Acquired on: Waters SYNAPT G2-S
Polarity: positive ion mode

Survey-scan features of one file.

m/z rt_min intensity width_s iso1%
947.244 6.80 1.1e3 4 -
834.199 6.83 1.4e3 9 -
874.226 6.87 9.8e2 11 -
685.172 6.92 1.8e3 39 -
346.166 6.93 1.3e3 35 -
832.200 6.94 1.8e3 7 -
760.194 6.94 8.8e2 2 -
906.218 6.96 1.1e3 5 -
873.229 7.08 8.8e2 2 -
686.170 7.09 1.2e3 10 -
686.170 7.28 8.7e2 5 -
131.013 7.29 2.1e3 37 -
832.205 7.31 1.1e3 2 -
514.513 7.41 1.0e3 5 -
686.166 7.41 1.0e3 6 -
346.166 7.42 9.8e2 14 -
908.209 7.47 1.0e3 2 59
182.185 7.54 8.9e2 20 -
263.098 7.56 1.1e3 4 -
686.170 7.56 9.5e2 10 -
833.201 7.58 1.3e3 24 -
834.199 7.58 1.2e3 19 -
685.164 7.58 8.8e2 2 -
336.088 7.59 1.1e3 9 -
686.170 7.60 1.2e3 9 -
263.095 7.60 9.0e2 1 -
191.069 7.60 1.2e3 6 -
907.221 7.62 9.7e2 3 -
182.185 7.64 8.9e2 7 -
906.218 7.65 9.2e2 4 -
610.156 7.65 9.5e2 32 -
981.230 7.76 9.5e2 5 70
907.217 7.79 1.0e3 17 -
947.240 7.80 8.9e2 8 -
686.170 7.82 1.0e3 15 49
249.069 7.83 4.4e3 199 -
336.086 7.84 1.4e3 3 -
832.200 7.84 1.6e3 7 -
759.186 7.95 1.3e3 12 -
908.214 7.96 1.0e3 4 -
906.215 7.97 1.2e3 14 -
832.201 8.05 1.3e3 13 -
686.170 8.07 9.3e2 18 31
832.204 8.10 1.2e3 4 -
834.200 8.10 8.7e2 16 -
685.171 8.11 1.2e3 13 -
908.214 8.14 8.8e2 4 -
237.054 8.21 8.8e2 3 -
833.205 8.31 9.8e2 5 -
832.201 8.32 1.2e3 20 -
906.217 8.34 9.3e2 13 -
346.167 8.40 1.1e3 5 -
684.173 8.45 1.4e3 8 -
141.034 8.47 1.1e3 27 -
833.201 8.48 1.0e3 12 -
455.099 8.51 9.1e2 10 -
759.186 8.62 1.2e3 38 -
758.186 8.77 1.7e3 47 -
161.041 8.85 1.1e3 10 -
191.069 8.86 1.0e3 1 -
760.185 8.92 1.1e3 4 -
103.020 8.93 9.3e2 8 -
141.034 8.99 1.2e3 11 -
686.171 9.09 9.3e2 7 -
832.201 9.10 1.1e3 27 -
427.061 9.19 1.1e3 13 31
685.173 9.28 8.9e2 7 -
346.167 9.36 1.3e3 10 32
93.000 9.36 9.2e2 2 -
685.172 9.36 9.0e2 33 -
98.974 9.38 2.0e3 61 -
361.081 9.43 9.0e2 11 -
832.201 9.46 1.1e3 24 -
760.184 9.52 9.8e2 34 -
833.203 9.53 1.0e3 4 -
336.087 9.56 1.4e3 50 -
115.019 9.58 1.2e3 40 -
235.054 9.60 1.8e4 183 -
93.000 9.60 9.7e2 9 -
427.061 9.62 1.1e3 16 -
237.054 9.62 1.1e3 2 -
261.052 9.62 2.6e3 97 -
129.034 9.65 9.0e2 34 -
297.138 9.68 9.9e2 45 -
237.017 9.70 1.8e3 108 -
149.023 9.78 2.6e3 94 -
758.186 9.82 1.5e3 32 -
833.201 9.82 9.5e2 7 -
161.041 9.83 1.2e3 39 -
349.101 9.87 9.9e2 11 -
361.081 9.89 8.8e2 10 -
411.095 9.90 1.5e3 6 -
141.034 9.98 1.3e3 19 -
759.186 10.00 1.1e3 15 -
236.057 10.11 1.8e3 3 20
758.186 10.19 1.3e3 11 -
237.051 10.24 1.1e3 4 -
251.020 10.24 3.2e3 7 -
428.061 10.29 8.9e2 9 -
251.020 10.33 3.6e3 10 -
409.049 10.33 1.5e3 19 -
98.974 10.35 8.2e3 46 -
236.056 10.35 2.0e3 21 22
341.209 10.35 9.5e2 11 18
139.999 10.36 2.6e3 47 6
427.060 10.39 3.8e3 22 -
251.028 10.39 1.7e3 6 16
445.070 10.39 9.3e2 12 -
758.189 10.50 1.2e3 4 -
324.183 10.50 9.8e2 1 -
256.957 10.53 1.7e3 34 -
758.183 10.53 1.1e3 3 -
158.993 10.53 1.8e3 40 -
311.036 10.54 1.2e3 41 -
191.069 10.68 1.3e3 7 -
758.186 10.69 1.1e3 25 -
759.186 10.72 9.0e2 8 75
251.027 10.74 1.4e3 6 -
119.014 10.79 9.1e2 18 -
428.062 10.80 9.5e2 12 45
684.171 10.88 1.4e3 11 -
237.052 10.95 9.2e2 11 -
349.101 10.95 1.1e3 13 -
236.057 10.99 1.3e3 3 -
251.018 11.02 1.5e3 5 -
759.187 11.05 1.0e3 18 -
251.027 11.13 2.9e3 29 -
161.041 11.22 1.4e3 56 -
212.089 11.22 8.8e2 26 -
411.095 11.24 1.2e3 4 -
335.086 11.24 7.0e3 161 -
131.014 11.24 3.8e3 128 -
116.999 11.24 3.3e3 151 -
149.023 11.24 2.6e3 87 11
251.018 11.24 1.1e3 10 -
346.167 11.26 1.2e3 37 -
119.014 11.38 8.8e2 31 -
135.008 11.47 6.0e3 128 9
141.034 11.47 1.4e3 28 -
159.044 11.48 3.9e4 157 11
78.985 11.48 2.6e3 39 -
115.019 11.48 1.3e3 14 -
129.035 11.48 1.1e3 5 -
93.000 11.48 9.7e2 17 -
261.053 11.49 2.8e3 51 -
427.062 11.52 1.1e3 8 -
361.081 11.52 1.2e3 8 -
336.088 11.60 1.8e3 57 -
758.187 11.66 1.2e3 22 -
236.055 11.71 1.3e3 11 -
251.018 11.73 8.9e2 1 -
129.035 11.86 9.2e2 20 -
361.082 11.88 1.1e3 7 -
236.056 11.89 1.1e3 9 -
191.069 12.03 1.7e3 90 -
759.187 12.04 9.7e2 7 57
263.098 12.04 9.3e2 6 -
141.034 12.09 1.3e3 11 -
236.056 12.19 1.1e3 4 -
263.098 12.33 8.8e2 17 -
212.089 12.37 8.9e2 2 -
129.035 12.40 9.6e2 9 -
103.020 12.65 9.2e2 23 -
758.186 12.74 1.1e3 18 -
141.034 13.22 1.0e3 2 -
129.034 13.46 1.0e3 13 -
149.023 13.64 2.6e3 78 -
129.034 13.64 8.8e2 17 -
177.054 13.74 3.1e3 280 -
119.014 13.92 1.0e3 2 -
141.034 13.98 1.2e3 47 -
104.999 13.98 8.8e2 4 -
263.097 14.08 9.6e2 23 -
304.289 14.14 9.5e2 24 -
129.035 14.27 1.2e3 16 -
304.290 14.28 9.2e2 18 -
161.041 14.37 1.4e3 10 -
141.034 14.41 1.4e3 32 -
191.068 14.43 1.4e3 8 -
346.167 14.76 9.2e2 17 -
113.004 14.83 9.9e2 8 -
129.034 14.87 1.0e3 7 -
346.167 14.95 1.2e3 31 -
336.089 15.00 1.0e3 6 -
336.087 15.09 1.2e3 12 -
191.068 15.17 1.7e3 57 -
237.017 15.18 2.1e3 124 -
446.035 15.33 9.3e2 5 -
336.088 15.44 1.1e3 9 -
361.080 15.45 9.3e2 10 -
191.068 15.68 1.4e3 18 -
612.156 15.90 9.6e2 20 -
444.039 15.93 9.4e2 20 -
346.167 15.96 1.1e3 24 -
686.171 15.97 3.7e3 15 54
263.097 15.97 8.9e2 3 -
760.185 16.07 7.7e3 16 43
762.183 16.10 1.5e3 13 -
758.187 16.10 1.3e4 17 71
497.039 16.11 9.6e2 29 -
141.034 16.14 9.1e2 4 -
910.220 16.22 1.1e3 4 -
873.225 16.23 2.5e3 14 89
832.201 16.23 1.3e4 16 -
833.202 16.24 1.2e4 15 82
263.098 16.24 9.8e2 7 -
550.605 16.32 1.1e3 22 -
550.610 16.34 9.4e2 2 -
906.217 16.40 1.6e4 16 83
947.241 16.40 4.1e3 16 87
951.238 16.41 9.8e2 12 49
911.213 16.41 1.4e3 12 -
950.239 16.44 2.0e3 12 -
985.227 16.57 1.6e3 10 -
458.457 16.58 9.4e2 3 -
1022.259 16.59 4.6e3 17 98
981.234 16.59 1.8e4 16 90
499.036 16.59 1.5e3 33 -
947.250 16.59 1.5e3 1 -
687.170 16.59 1.0e3 15 -
980.233 16.60 1.8e4 17 -
1021.258 16.60 4.4e3 17 -
131.014 16.60 2.0e3 50 -
1025.255 16.60 1.4e3 13 -
1025.263 16.68 1.2e3 5 -
1099.269 16.78 1.1e3 14 -
1058.246 16.78 4.9e3 22 48
1132.258 16.78 2.1e3 9 -
761.190 16.81 9.1e2 7 -
1098.273 16.83 3.2e3 15 60
1133.256 16.84 9.8e2 11 -
1054.248 16.84 1.5e4 24 104
1095.273 16.85 4.5e3 22 106
908.227 16.88 1.3e3 8 -
1132.261 17.03 3.8e3 29 -
909.216 17.04 1.1e3 23 50
1128.263 17.09 9.0e3 31 -
1169.286 17.09 4.1e3 30 -
1133.260 17.09 1.8e3 29 46
446.036 17.10 1.5e3 48 -
1129.263 17.10 1.0e4 32 99
1171.286 17.10 4.6e3 30 67
1097.271 17.10 1.7e3 4 -
1058.245 17.21 9.6e2 8 -
1170.287 17.23 4.2e3 30 -
948.241 17.23 1.1e3 26 -
909.221 17.23 1.0e3 3 -
537.142 17.23 9.7e2 20 -
1174.289 17.26 9.2e2 4 -
909.211 17.27 1.1e3 4 -
875.223 17.39 9.5e2 10 -
1056.252 17.44 1.4e3 6 -
1169.286 17.44 2.3e3 6 -
949.239 17.44 1.3e3 12 -
909.217 17.46 9.3e2 5 -
947.240 17.50 1.6e3 34 -
949.244 17.54 1.5e3 3 -
1023.249 17.57 1.2e3 6 -
346.167 17.64 1.0e3 34 20
1056.246 17.66 1.6e3 33 -
1169.294 17.66 1.1e3 1 -
688.168 17.67 9.3e2 11 -
1132.267 17.67 9.2e2 3 -
537.138 17.67 9.6e2 2 -
1057.245 17.70 9.7e2 3 -
909.214 17.70 1.2e3 9 -
497.039 17.71 1.6e3 72 -
537.142 17.71 1.1e3 16 -
1055.251 17.73 1.6e3 4 -
875.226 17.73 1.2e3 1 -
950.244 17.73 8.9e2 2 -
1131.261 17.74 1.2e3 18 -
950.238 17.78 9.9e2 20 -
613.155 17.81 1.2e3 67 -
1169.286 17.84 9.0e2 17 -
980.241 17.88 1.1e3 4 -
1095.272 17.96 1.3e3 6 -
1021.255 17.99 1.6e3 34 -
1057.245 18.00 1.2e3 9 -
983.235 18.00 9.4e2 13 -
762.183 18.04 8.8e2 25 17
537.143 18.18 1.1e3 16 -
835.205 18.23 1.3e3 1 -
950.231 18.31 1.0e3 6 66
1021.256 18.34 1.6e3 11 -
1096.272 18.34 1.3e3 9 -
537.142 18.34 1.2e3 21 -
501.033 18.35 1.7e3 145 -
876.224 18.35 1.0e3 7 24
161.041 18.35 8.9e2 2 -
1023.255 18.38 1.8e3 22 -
1022.257 18.39 1.8e3 13 -
538.141 18.40 1.0e3 3 -
762.182 18.45 1.0e3 11 -
1057.246 18.47 1.1e3 21 -
948.241 18.47 2.1e3 34 -
444.040 18.49 1.4e3 4 -
875.224 18.50 1.8e3 48 -
1055.248 18.51 2.0e3 24 -
1024.254 18.56 1.3e3 14 -
1097.272 18.57 1.4e3 13 -
799.209 18.57 1.0e3 19 -
876.225 18.58 9.0e2 10 -
1170.290 18.58 9.4e2 4 -
611.157 18.58 4.0e3 89 -
1171.285 18.64 1.2e3 5 -
446.035 18.64 2.0e3 154 -
448.032 18.68 1.1e3 29 -
799.209 18.69 9.9e2 12 -
1098.271 18.69 9.1e2 22 -
1169.286 18.70 9.4e2 20 -
537.142 18.73 1.3e3 29 -
1130.259 18.76 1.2e3 11 -
1128.251 18.83 9.2e2 6 -
605.036 18.84 1.0e3 3 -
240.261 18.84 8.8e2 15 26
1170.286 18.85 1.3e3 5 -
1098.274 18.86 9.0e2 9 -
499.036 18.86 2.2e3 176 -
876.224 18.86 1.1e3 10 -
835.207 18.87 9.4e2 2 -
1021.256 18.87 2.0e3 38 -
1023.254 18.87 2.0e3 23 -
835.198 18.87 1.4e3 40 -
1057.245 18.92 1.0e3 20 -
1023.263 18.94 1.3e3 2 -
983.229 18.94 1.3e3 10 -
1171.285 18.94 1.1e3 10 -
1056.245 18.95 1.8e3 20 -
1095.270 18.95 1.6e3 16 -
1097.270 18.95 1.5e3 27 -
1128.263 18.95 1.3e3 16 84
1169.284 18.95 1.1e3 7 -
1098.268 19.04 1.1e3 8 -
538.144 19.04 9.8e2 2 -
1170.297 19.04 9.3e2 3 -
459.457 19.04 8.9e2 36 -
160.045 19.08 1.8e3 33 13
688.173 19.25 1.0e3 6 -
1098.269 19.26 1.1e3 10 -
537.143 19.27 1.6e3 24 -
1023.255 19.34 1.9e3 12 -
1057.254 19.35 1.1e3 2 -
1098.272 19.35 1.1e3 17 -
909.215 19.37 1.3e3 26 -
800.211 19.37 1.1e3 10 -
874.226 19.38 2.7e3 47 -
687.170 19.38 2.2e3 139 -
1130.262 19.38 1.4e3 7 -
1024.255 19.38 1.3e3 15 45
799.210 19.38 1.1e3 19 -
538.141 19.38 1.1e3 20 40
131.014 19.38 1.3e3 6 -
1170.287 19.38 1.2e3 12 -
214.247 19.38 1.2e3 11 -
1095.272 19.40 1.6e3 12 -
1171.287 19.40 1.1e3 10 62
1169.288 19.40 1.0e3 13 -
948.241 19.41 2.6e3 56 -
1022.256 19.41 2.1e3 36 -
240.262 19.41 1.2e3 26 -
1057.246 19.41 9.1e2 6 -
688.168 19.42 1.0e3 41 -
875.225 19.43 2.3e3 95 -
950.239 19.43 1.4e3 31 -
1023.259 19.45 1.6e3 11 -
949.240 19.60 2.3e3 97 -
876.224 19.60 1.2e3 7 52
501.033 19.66 1.7e3 83 -
1169.284 19.69 9.5e2 7 -
444.039 19.70 1.7e3 91 -
230.099 19.73 9.3e2 21 -
1057.242 19.75 1.0e3 6 -
160.047 19.77 1.3e3 5 -
1128.265 19.86 9.5e2 3 -
1023.255 19.88 2.1e3 18 -
537.141 19.92 1.2e3 4 -
835.203 19.92 1.2e3 8 -
1130.265 19.97 1.1e3 8 -
446.036 20.00 1.9e3 139 -
1097.267 20.03 1.1e3 9 -
981.243 20.05 1.1e3 4 -
160.045 20.05 1.6e3 37 -
983.240 20.09 1.0e3 4 -
1057.247 20.09 1.1e3 11 -
149.023 20.12 9.2e2 27 -
907.221 20.12 2.2e3 1 -
1055.247 20.12 1.7e3 12 -
515.515 20.13 1.3e3 17 -
876.231 20.23 1.0e3 5 -
261.052 20.25 9.2e2 38 -
1054.243 20.26 1.2e3 3 -
1130.261 20.27 1.2e3 18 -
909.206 20.27 1.0e3 3 -
1131.266 20.29 9.2e2 2 -
950.240 20.29 1.4e3 21 -
499.036 20.30 1.9e3 174 -
688.167 20.31 1.1e3 10 -
1130.272 20.33 8.8e2 4 -
1055.241 20.36 1.4e3 2 -
